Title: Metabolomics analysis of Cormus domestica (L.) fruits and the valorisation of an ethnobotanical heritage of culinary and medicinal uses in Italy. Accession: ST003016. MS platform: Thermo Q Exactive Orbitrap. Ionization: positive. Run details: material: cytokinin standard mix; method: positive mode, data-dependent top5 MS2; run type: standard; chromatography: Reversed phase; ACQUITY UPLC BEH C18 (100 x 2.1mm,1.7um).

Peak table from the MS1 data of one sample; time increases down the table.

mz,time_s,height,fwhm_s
236.1256,389,2.5e5,3
104.0705,389,1.2e5,6
165.0881,390,3.4e5,8
161.9607,390,1.6e5,24
246.2064,390,1.3e5,4
137.9799,391,5.3e5,325
414.2694,391,1.7e5,23
251.1629,391,1.6e5,9
150.1276,391,1.4e5,15
272.9072,391,1.3e5,7
200.2008,392,7.3e5,5
127.0751,392,3.1e5,9
149.0231,392,3.0e5,8
210.1488,392,1.3e5,9
218.1749,392,4.4e5,5
297.1962,392,4.0e5,6
309.1308,392,2.2e5,35
251.1852,392,1.8e5,6
214.1800,392,1.5e5,7
210.1100,393,2.1e5,5
243.1565,394,4.4e5,7
313.1621,394,1.9e5,8
239.1488,394,1.5e5,9
112.0392,395,1.9e5,11
153.0525,395,1.5e5,16
96.0443,395,1.4e5,7
138.0912,395,1.4e5,16
202.1800,395,1.2e5,6
144.1382,396,7.9e5,7
178.1589,396,4.0e5,4
116.9899,396,2.5e5,14
231.1702,396,2.4e5,3
149.0181,396,2.3e5,33
210.1180,396,2.0e5,26
201.1484,396,4.5e5,7
187.1263,396,3.8e5,11
213.1476,396,2.7e5,13
141.1273,396,1.5e5,6
285.1308,397,2.5e5,14
159.1015,397,1.5e5,16
